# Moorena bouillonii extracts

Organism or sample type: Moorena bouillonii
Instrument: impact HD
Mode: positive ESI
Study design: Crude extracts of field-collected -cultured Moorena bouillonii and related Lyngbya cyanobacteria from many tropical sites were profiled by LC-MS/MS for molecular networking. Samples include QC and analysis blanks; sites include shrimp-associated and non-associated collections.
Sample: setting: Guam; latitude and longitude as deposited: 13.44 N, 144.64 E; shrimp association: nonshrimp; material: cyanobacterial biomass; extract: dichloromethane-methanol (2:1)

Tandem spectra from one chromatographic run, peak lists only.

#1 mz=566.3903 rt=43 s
(487.2852, 12)  (356.2481, 6)  (326.1985, 5)  (322.1646, 6)  (308.1844, 10)  (294.1685, 5)  (287.0744, 15)  (271.1301, 5)  (257.1360, 23)  (226.1097, 6)  (225.1077, 31)  (210.1308, 10)  (181.0786, 8)  (144.0421, 6)  (143.0652, 6)  (142.0622, 100)  (115.0659, 5)  (114.0640, 73).

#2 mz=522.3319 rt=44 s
(520.3066, 8)  (520.2465, 6)  (519.2634, 8)  (464.2524, 17)  (463.2499, 44)  (386.1880, 8)  (349.1856, 7)  (348.1802, 30)  (257.1370, 12)  (169.0997, 5)  (144.0424, 8)  (143.0641, 9)  (142.0624, 100)  (135.0191, 8)  (133.0768, 7)  (116.0430, 6)  (114.0640, 82)  (100.0825, 16).

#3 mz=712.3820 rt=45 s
(712.3820, 32)  (588.2397, 3)  (391.2160, 4)  (244.1185, 13)  (217.0886, 15)  (216.0851, 100)  (204.1050, 2)  (144.0782, 7)  (86.0650, 10).

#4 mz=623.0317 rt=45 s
(623.0319, 100)  (558.0153, 27)  (541.0064, 9)  (540.0043, 86)  (477.9861, 31)  (475.9907, 17)  (457.9782, 5)  (455.9832, 15)  (415.9666, 11)  (413.9698, 12)  (393.9637, 18)  (351.9505, 7)  (331.9438, 9)  (289.9322, 5).

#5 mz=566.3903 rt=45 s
(564.2936, 10)  (563.2821, 9)  (487.2858, 50)  (326.1976, 14)  (317.1277, 14)  (308.1866, 12)  (257.1356, 20)  (225.1069, 30)  (210.1313, 13)  (197.1142, 9)  (181.0764, 12)  (147.0563, 10)  (143.0650, 14)  (142.0624, 100)  (131.0611, 10)  (114.1010, 34)  (114.0640, 91)  (100.0825, 10).

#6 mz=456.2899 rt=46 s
(377.1652, 13)  (376.1626, 62)  (358.1914, 13)  (358.1536, 5)  (326.1819, 7)  (245.1001, 9)  (244.0972, 100)  (219.1573, 17)  (169.1016, 5)  (162.0704, 5)  (161.0726, 6)  (157.0795, 5)  (145.0780, 5)  (143.0618, 5)  (117.0436, 5)  (116.0435, 13)  (105.0415, 6)  (100.0832, 10).

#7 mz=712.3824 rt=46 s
(712.3817, 33)  (391.2161, 4)  (245.1217, 3)  (244.1185, 13)  (217.0887, 14)  (216.0850, 100)  (204.1042, 2)  (144.0786, 7)  (134.0712, 2)  (86.0650, 11).

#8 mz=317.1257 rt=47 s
(317.1247, 100)  (187.0919, 26)  (173.1121, 34)  (171.0945, 25)  (157.0793, 22)  (147.0958, 23)  (147.0573, 22)  (145.0773, 21)  (145.0420, 23)  (143.0608, 26)  (131.0614, 24)  (129.0459, 22)  (119.0586, 36)  (117.0423, 25)  (107.0565, 32)  (105.0414, 27)  (91.0242, 24)  (81.0378, 22).

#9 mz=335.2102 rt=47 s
(335.2104, 100)  (333.1922, 21)  (333.1576, 16)  (271.1915, 16)  (208.0617, 22)  (157.0799, 14)  (147.0938, 16)  (147.0567, 24)  (145.0775, 18)  (145.0416, 14)  (143.0618, 14)  (141.0459, 19)  (131.0598, 25)  (107.0583, 18)  (105.0403, 16)  (93.0391, 13)  (91.0242, 16)  (72.0116, 21).

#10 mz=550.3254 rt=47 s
(550.3260, 17)  (437.2390, 2)  (424.2257, 2)  (423.2209, 8)  (411.7196, 2)  (307.1408, 13)  (306.1382, 54)  (227.1595, 6)  (199.1615, 16)  (176.0872, 6)  (132.0278, 5)  (131.0238, 49)  (114.1009, 4)  (114.0638, 3)  (103.0256, 2)  (101.0859, 8)  (100.0830, 100)  (86.0641, 2).

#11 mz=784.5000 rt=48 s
(784.4991, 46)  (672.4166, 22)  (671.4141, 49)  (637.4278, 46)  (558.3285, 27)  (540.3148, 21)  (525.3459, 25)  (524.3421, 80)  (412.2571, 25)  (411.2542, 100)  (393.2433, 62)  (383.2589, 23)  (358.2046, 21)  (314.1971, 37)  (298.1651, 71)  (280.1535, 43)  (211.1273, 36)  (183.1299, 45).

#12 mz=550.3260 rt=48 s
(550.3260, 18)  (437.2379, 6)  (424.2214, 2)  (423.2227, 6)  (411.7208, 2)  (307.1414, 11)  (306.1376, 56)  (227.1591, 10)  (199.1623, 15)  (176.0872, 6)  (142.0613, 4)  (132.0274, 5)  (131.0239, 47)  (114.0638, 4)  (103.0252, 3)  (101.0862, 6)  (100.0828, 100)  (86.0650, 5).
